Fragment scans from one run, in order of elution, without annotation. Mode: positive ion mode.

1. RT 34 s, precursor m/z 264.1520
s (over 50%): 200.1272, 246.1326. m (10 to 50%): 132.1016, 218.1349, 228.1216. w (up to 10%): 86.0962, 88.0374, 113.0477, 122.0679, 128.1100, 131.0567, 157.0749, 182.1192, 190.0743, 198.1112, 201.1337, 229.1297, 247.1372.

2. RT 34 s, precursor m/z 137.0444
s (over 50%): 137.0459. m (10 to 50%): 113.0402. w (up to 10%): 91.0521.

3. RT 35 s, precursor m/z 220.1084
s (over 50%): 148.0613. m (10 to 50%): 118.0844, 136.0621, 142.9070, 149.0670, 150.0583, 173.1269, 178.0562, 185.0791, 201.1321, 202.1148. w (up to 10%): 75.0643, 104.0519, 114.0578, 136.0263, 137.0419, 186.0756, 202.0451.

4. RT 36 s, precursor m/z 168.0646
s (over 50%): 151.0956. m (10 to 50%): 84.9605, 89.0630, 102.9685, 125.9841. w (up to 10%): 118.0691, 121.0092, 126.9837, 131.9669, 133.0891, 138.0548, 140.0724, 143.9941, 152.0988, 162.0036.

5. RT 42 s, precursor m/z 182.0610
s (over 50%): 159.9685. m (10 to 50%): 97.9675, 98.9709, 113.9648, 119.0713, 131.9733, 137.0651, 141.9649, 147.0114, 150.0524, 155.0552, 158.9730, 161.0207, 165.0721, 167.0424, 170.0278, 177.9797, 179.0210.

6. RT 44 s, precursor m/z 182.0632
s (over 50%): 182.0671. m (10 to 50%): 97.9672, 141.9566, 159.9681, 167.0452. w (up to 10%): 115.9803, 129.0589, 131.9749, 142.9634, 147.9889, 148.0312, 150.0483, 154.0977, 155.0356, 158.0806, 161.0950, 165.0508, 170.0269.

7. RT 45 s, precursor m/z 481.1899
s (over 50%): 481.1907. w (up to 10%): 157.0743, 170.0729, 230.0954, 242.0321, 246.0418, 249.0829, 258.0583, 261.0933, 276.1153, 316.9763, 338.9439, 363.0858, 395.0566, 442.5305, 447.1484, 447.2001, 452.0046.

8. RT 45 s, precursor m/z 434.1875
s (over 50%): 434.1850. m (10 to 50%): 169.1002, 201.0711. w (up to 10%): 127.0803, 128.1200, 141.1020, 211.9418, 228.1093, 245.0625, 272.2688, 279.0221, 285.0783, 289.1062, 325.1595, 345.2693, 377.2418, 391.3337, 392.1762.

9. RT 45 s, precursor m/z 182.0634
s (over 50%): 182.0657. m (10 to 50%): 97.9714, 131.9736, 150.0526, 159.9669, 167.0450. w (up to 10%): 86.0977, 121.0126, 121.0762, 126.0305, 140.0419, 140.9601, 146.0300, 157.9752, 158.1161, 165.0376, 170.0291, 177.9812.

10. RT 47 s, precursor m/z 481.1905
s (over 50%): 481.1886. m (10 to 50%): 463.1857. w (up to 10%): 161.0128, 162.0538, 181.0654, 186.0710, 245.0762, 261.0984, 269.0801, 271.0169, 319.1421, 346.3954, 364.9619, 395.0668, 423.1172, 435.0472, 439.1355, 443.0511.

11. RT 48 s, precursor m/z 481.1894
s (over 50%): 481.1907. w (up to 10%): 120.0723, 152.0552, 208.9871, 228.9680, 249.0825, 261.0392, 263.1093, 267.0826, 288.0645, 321.0355, 340.9903, 356.0321, 369.1378, 398.1167, 401.1068, 438.6823, 440.0239.

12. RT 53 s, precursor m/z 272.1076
s (over 50%): 272.1064. m (10 to 50%): 166.0850. w (up to 10%): 156.0659, 184.1299, 202.0297, 212.1379, 239.0359, 247.0856, 253.1174, 253.1585, 255.1413.

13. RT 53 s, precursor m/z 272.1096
s (over 50%): 272.1099. m (10 to 50%): 166.0866, 253.0646. w (up to 10%): 95.0872, 115.0211, 156.9783, 157.1104, 178.9494, 191.0672, 200.0537, 207.0106, 215.1451, 224.0685, 235.0825, 242.0722, 250.0717.

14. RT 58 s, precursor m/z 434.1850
s (over 50%): 127.0858, 169.0953. m (10 to 50%): 86.0981, 146.0224, 153.0465, 166.0816, 201.0661, 202.0747, 222.1582, 257.1909, 258.1978, 268.8254, 272.1466, 313.0279, 323.1559, 324.1630, 363.1162, 364.0861.

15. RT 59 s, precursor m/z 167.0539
s (over 50%): 120.0801. m (10 to 50%): 121.0840, 167.0566. w (up to 10%): 79.0552, 84.9599, 103.0554, 107.0490, 110.0337, 131.0481, 143.9982, 149.0571.

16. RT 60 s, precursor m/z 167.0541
s (over 50%): 120.0806. m (10 to 50%): 84.9598, 110.0360, 121.0827, 167.0561. w (up to 10%): 91.0520, 95.0506, 105.0426, 107.0487, 121.0608, 125.9834, 130.0871, 131.0518, 143.9974, 149.0566, 162.0044.

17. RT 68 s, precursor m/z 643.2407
s (over 50%): 643.2425. m (10 to 50%): 113.0583, 220.9923, 223.0316, 261.0945, 271.0552, 308.1145, 321.1025, 371.9498, 377.1792, 405.1378, 418.8873, 423.1505, 437.5350, 456.9105, 481.1821, 525.1758, 622.0363.

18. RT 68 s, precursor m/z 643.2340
s (over 50%): 643.2402. m (10 to 50%): 189.1218, 201.0866, 330.1077, 331.2244, 332.1125, 412.1381, 424.1089, 425.1744, 435.0702, 481.1917, 518.5863, 623.0297, 640.3406, 640.9980. w (up to 10%): 143.1039, 191.0894, 333.1039.

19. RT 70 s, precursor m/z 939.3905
s (over 50%): 481.1925. m (10 to 50%): 482.1873, 483.1920. w (up to 10%): 143.0684, 261.1313, 315.0823, 336.1019, 381.1631, 392.0898, 478.6619, 481.1242, 482.2295, 488.1024, 500.0881, 558.5072, 574.6638, 643.9812, 653.9807.

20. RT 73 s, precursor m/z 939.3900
s (over 50%): 481.1876. m (10 to 50%): 482.1959, 483.2041. w (up to 10%): 163.0330, 201.1236, 319.0740, 393.0845, 463.1754, 478.1868, 487.9367, 545.6447, 595.5656, 623.0339, 658.6394, 689.0629, 704.2012, 708.2881, 825.1301.

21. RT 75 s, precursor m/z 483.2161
s (over 50%): 481.1893. w (up to 10%): 203.1025, 360.8348, 421.1641, 463.1795.

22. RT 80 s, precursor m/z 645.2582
s (over 50%): 643.2379, 645.2576. m (10 to 50%): 228.9299, 239.0530, 298.9947, 353.1167, 377.1121, 402.9901, 423.1422, 425.1465, 515.1992, 516.8322. w (up to 10%): 143.0652, 191.0986, 216.9799, 247.9336, 447.1280, 455.1497.

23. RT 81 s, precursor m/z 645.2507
s (over 50%): 643.2430, 645.2589. m (10 to 50%): 221.0439, 331.1171, 423.1430, 425.1664, 495.0705, 624.1036, 642.0196. w (up to 10%): 132.1002, 221.1013, 293.0968, 447.9476, 497.1559, 512.1349, 622.9749, 624.8458, 643.1740.

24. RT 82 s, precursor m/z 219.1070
s (over 50%): 90.0552, 130.0467, 202.1065, 217.1081. m (10 to 50%): 85.0625, 124.0772, 128.0637, 185.0856, 194.9349, 196.0813, 201.0890.

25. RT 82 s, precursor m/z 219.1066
s (over 50%): 219.1085. m (10 to 50%): 82.9821, 90.0537, 103.0758, 125.0621, 143.0015, 148.0585, 175.1212, 184.1000, 217.1041.

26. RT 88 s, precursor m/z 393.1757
s (over 50%): 107.0867, 149.0219, 236.1152, 276.9661, 329.0307, 332.1137, 370.1998. m (10 to 50%): 112.0401, 136.0074, 147.1045, 147.1159, 168.0631, 211.0650, 236.9507, 281.9740, 301.0218, 323.9419, 351.9766.

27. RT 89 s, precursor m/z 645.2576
s (over 50%): 643.2452, 645.2607. m (10 to 50%): 128.1183, 171.0417, 292.0023, 318.8104, 331.1151, 346.2183, 377.1071, 403.0956, 408.0772, 423.1706, 425.1639, 436.0984, 481.1888, 508.0219. w (up to 10%): 198.0444, 512.1090.

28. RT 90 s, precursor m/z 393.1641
s (over 50%): 393.1694. m (10 to 50%): 84.0847, 249.0733, 268.1175, 371.9730. w (up to 10%): 162.9701, 173.0490, 237.0225, 242.0287, 260.0482, 262.1060, 262.1800, 309.9888, 311.1518, 355.9932, 359.1740, 391.1168, 391.1657.

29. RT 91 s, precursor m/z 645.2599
s (over 50%): 645.2557. m (10 to 50%): 224.9993, 243.0817, 331.1010, 333.0693, 393.0892, 425.1643, 426.1661, 427.9270, 521.1018, 523.1547, 643.2534. w (up to 10%): 369.0477, 423.1518, 457.9749, 483.2373, 572.7040, 642.7433.

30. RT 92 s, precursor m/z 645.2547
s (over 50%): 645.2565. m (10 to 50%): 159.0233, 174.8536, 230.0416, 276.0800, 324.0764, 331.1213, 423.0849, 425.1633, 467.0002, 470.0809, 513.1240, 522.5557, 643.2398. w (up to 10%): 279.1346, 351.0756, 377.1172, 545.1904.

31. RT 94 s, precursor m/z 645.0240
s (over 50%): 425.1657, 643.2440. m (10 to 50%): 190.9992, 230.0655, 246.0795, 253.0026, 268.0999, 331.1151, 352.9043, 354.0822, 394.0836, 420.9571, 447.0935, 467.1226, 470.9375, 509.5708, 547.6462, 552.5848.

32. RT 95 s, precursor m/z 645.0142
s (over 50%): 645.0165. m (10 to 50%): 212.0613, 239.0449, 249.9364, 334.0922, 335.0849, 371.3596, 393.0729, 425.1592, 499.1748, 513.1120, 533.1376, 568.9447, 597.1876, 602.0194, 622.0350, 641.5161, 643.2197.

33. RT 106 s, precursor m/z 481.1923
s (over 50%): 481.1901. w (up to 10%): 149.1286, 173.0359, 185.0418, 185.0765, 189.0405, 205.0410, 217.1872, 249.0693, 250.0878, 299.0410, 321.1050, 327.1522, 378.1139, 406.8632, 421.1643, 460.2054, 463.1813.

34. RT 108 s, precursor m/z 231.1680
s (over 50%): 86.0974. m (10 to 50%): 231.1698. w (up to 10%): 84.0818, 84.9650, 87.1002, 118.0872, 149.0851, 183.9493, 194.0974, 204.0292, 205.0394, 212.9492, 214.1396, 215.0274.

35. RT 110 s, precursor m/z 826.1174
s (over 50%): 622.0240. m (10 to 50%): 188.0696, 189.0726, 205.0993, 623.0374. w (up to 10%): 203.0110, 250.9772, 337.0110, 421.1650, 435.9858, 457.9885, 481.1892, 515.2015, 540.0135, 558.0159, 620.4977, 667.5349, 747.0135.

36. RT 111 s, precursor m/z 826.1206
s (over 50%): 622.0280. m (10 to 50%): 188.0703, 205.0957, 623.0284. w (up to 10%): 144.0822, 146.0607, 213.1223, 246.9825, 268.0565, 354.0963, 391.9753, 393.9666, 449.1357, 478.8050, 540.0013, 585.5334, 621.0141, 624.0317.

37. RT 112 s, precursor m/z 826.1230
s (over 50%): 622.0289. m (10 to 50%): 188.0695, 205.0957, 623.0385. w (up to 10%): 189.0723, 206.1037, 311.9359, 331.9484, 331.9665, 393.9687, 398.1113, 413.9749, 415.9654, 481.1912, 540.0079, 621.9371, 624.0305, 645.0249.

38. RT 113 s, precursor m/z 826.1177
s (over 50%): 622.0278. m (10 to 50%): 188.0708, 205.0946, 206.1028, 623.0279. w (up to 10%): 144.0765, 146.0587, 189.0675, 229.9137, 248.9170, 331.2403, 331.9624, 440.1536, 455.9959, 475.9981, 477.9836, 540.0048, 624.0353.

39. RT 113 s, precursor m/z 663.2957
s (over 50%): 188.0706, 205.0947. m (10 to 50%): 146.0587, 160.0779, 161.0802, 189.0752, 206.0994, 214.2408, 279.1469, 325.0432, 363.1202. w (up to 10%): 143.0752, 144.0641, 224.0211, 331.0681, 400.9580, 623.0262, 663.2945.

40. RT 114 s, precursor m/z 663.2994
s (over 50%): 188.0698, 205.0961. m (10 to 50%): 146.0606, 206.0993, 311.0042, 622.0135. w (up to 10%): 144.0850, 159.0957, 168.0654, 185.0843, 189.0738, 240.0751, 282.0674, 306.1488, 320.0163, 432.0149, 478.0115, 557.9966.

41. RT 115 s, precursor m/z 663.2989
s (over 50%): 188.0701, 205.0953. m (10 to 50%): 146.0616, 189.0715, 206.0978, 279.1454, 622.0272. w (up to 10%): 157.0108, 205.0664, 247.1045, 279.0223, 289.9042, 293.0731, 425.2185, 477.9861, 484.5080, 543.1667, 558.0066.

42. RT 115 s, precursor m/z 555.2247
s (over 50%): 555.2225. m (10 to 50%): 188.0693, 212.0538, 213.1279, 277.0850, 351.0710, 366.3805, 408.0801, 463.1773. w (up to 10%): 110.1040, 211.0146, 244.1859, 269.1248, 287.0228, 305.0849, 343.1970, 416.1361, 540.1590.

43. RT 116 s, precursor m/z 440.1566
s (over 50%): 440.1562. m (10 to 50%): 143.0673, 161.0889, 205.0974, 227.2057, 337.0843, 406.0890, 426.1540. w (up to 10%): 120.0762, 195.1096, 206.0608, 222.0373, 238.0674, 240.0803, 243.1189, 271.1196, 286.0999, 293.0750.

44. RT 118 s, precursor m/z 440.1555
s (over 50%): 440.1523. m (10 to 50%): 97.0298, 113.0599, 143.0644, 159.1091, 200.1452, 211.0384, 217.0373, 243.1303, 281.0887, 330.1028, 438.2297. w (up to 10%): 121.0288, 127.0397, 300.0966, 301.0834, 307.0453, 431.1471.

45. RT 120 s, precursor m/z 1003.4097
s (over 50%): 143.0693, 203.0906, 221.1033, 383.1524. m (10 to 50%): 113.0619, 144.0737, 155.0699, 185.0793, 204.0936, 222.1035, 267.0445, 384.1559, 441.1997, 463.1695, 576.1668, 604.2534, 712.5652, 732.0825.

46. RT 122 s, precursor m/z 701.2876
s (over 50%): 701.2885. m (10 to 50%): 463.1786, 481.1870, 644.0117. w (up to 10%): 136.0776, 159.0257, 173.0806, 221.1026, 227.0918, 240.0329, 242.0970, 330.1003, 399.3510, 417.2781, 440.1551, 521.1696, 564.8045, 699.0079.

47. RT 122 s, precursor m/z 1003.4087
s (over 50%): 143.0689, 203.0902, 221.1001. m (10 to 50%): 97.0282, 145.0476, 155.0716, 163.0588, 183.0900, 185.0798, 204.0977, 383.1518, 384.1666, 441.1985, 442.2104, 563.2529, 603.2437, 604.2502, 863.3312.

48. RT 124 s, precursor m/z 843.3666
s (over 50%): 143.0705, 221.1009. m (10 to 50%): 183.0863, 185.0809, 203.0912, 279.1414, 383.1564, 441.1939. w (up to 10%): 85.0295, 97.0284, 113.0583, 117.0514, 144.0785, 165.0772, 173.0818, 222.1035, 280.1412, 442.1930.

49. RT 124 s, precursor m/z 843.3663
s (over 50%): 143.0701, 221.1008. m (10 to 50%): 113.0588, 127.0403, 183.0850, 185.0783, 203.0903, 279.1459, 383.1553, 441.1990. w (up to 10%): 85.0293, 97.0297, 143.0393, 325.1213, 403.1916, 442.1988, 603.2410, 760.2664.

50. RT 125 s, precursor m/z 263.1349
s (over 50%): 261.1298. m (10 to 50%): 263.1383. w (up to 10%): 84.0812, 86.0953, 89.0587, 120.0761, 127.0356, 133.0873, 133.1044, 169.0747, 174.0559, 177.0455, 185.0794, 191.0912, 194.9049, 251.0913, 260.9239, 261.3248.

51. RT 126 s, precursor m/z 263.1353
s (over 50%): 261.1302. m (10 to 50%): 263.1354.

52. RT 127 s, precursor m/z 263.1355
s (over 50%): 261.1293. m (10 to 50%): 263.1360. w (up to 10%): 148.0606, 198.0782, 223.1543, 250.1808, 255.8958.

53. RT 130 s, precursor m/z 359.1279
s (over 50%): 359.1272. w (up to 10%): 81.0355, 85.0271, 139.0333, 167.0451, 168.0540, 177.0056, 177.0741, 199.0546, 220.0638, 230.0811, 235.0388, 241.0351, 277.0591, 317.0901, 319.0694, 350.1373, 357.1630.

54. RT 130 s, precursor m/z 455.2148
s (over 50%): 223.0710. m (10 to 50%): 116.0717, 195.0747, 294.1428, 322.1381, 437.2028, 453.2093, 455.2177. w (up to 10%): 146.0562, 156.1089, 185.0918, 196.0788, 198.1453, 213.0865, 219.0034, 224.0734, 333.1534, 452.2258.

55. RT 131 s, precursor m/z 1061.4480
s (over 50%): 143.0705, 203.0889, 221.1011, 279.1430, 383.1554. m (10 to 50%): 127.0401, 185.0827, 204.0920, 280.1459, 384.1608, 401.1577, 441.1936, 603.2560, 661.2908, 765.3032. w (up to 10%): 97.0283, 167.0677, 442.2034.

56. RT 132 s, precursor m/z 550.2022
s (over 50%): 550.2060. m (10 to 50%): 240.0674, 241.0530, 275.0927, 301.0963, 381.1151. w (up to 10%): 120.0535, 173.0848, 199.7778, 215.8487, 231.0522, 246.1327, 251.0767, 289.1627, 298.0676, 319.0947, 330.1080, 382.1140.

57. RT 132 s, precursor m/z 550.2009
s (over 50%): 550.2028. m (10 to 50%): 203.0962, 269.0936, 321.1063, 331.1231, 350.1230. w (up to 10%): 130.0906, 178.0690, 189.0292, 259.0533, 312.1426, 327.0814, 337.0742, 360.1523, 437.1348, 440.1479, 494.0255, 548.2770.

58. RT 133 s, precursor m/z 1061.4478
s (over 50%): 143.0702, 203.0915, 221.1017, 279.1454, 383.1546. m (10 to 50%): 185.0804, 280.1475, 441.1977, 499.2480, 603.2447, 661.2956. w (up to 10%): 97.0271, 113.0565, 155.0693, 384.1539, 545.2029, 662.3052, 765.3005.

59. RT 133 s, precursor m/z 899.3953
s (over 50%): 143.0692, 203.0895, 279.1443. m (10 to 50%): 85.0297, 144.0754, 155.0749, 185.0828, 186.0805, 221.1002, 248.0639, 276.1112, 277.0722, 280.1461, 335.0558, 516.0240, 683.1964, 735.2438. w (up to 10%): 97.0312.

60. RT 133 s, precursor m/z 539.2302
s (over 50%): 539.2344. m (10 to 50%): 503.1859. w (up to 10%): 113.0577, 143.0708, 152.0783, 200.0359, 203.0967, 204.0971, 237.0196, 263.0712, 298.0435, 310.1046, 312.1543, 328.0880, 379.1205, 410.9905, 432.6518, 521.2162.

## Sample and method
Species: Homo sapiens
Acquired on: maXis
Study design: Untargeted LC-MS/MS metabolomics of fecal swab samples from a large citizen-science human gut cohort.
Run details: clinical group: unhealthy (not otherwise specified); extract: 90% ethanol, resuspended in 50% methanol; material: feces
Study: AmericanGut3K dataset
Keywords: Fecal
Accession: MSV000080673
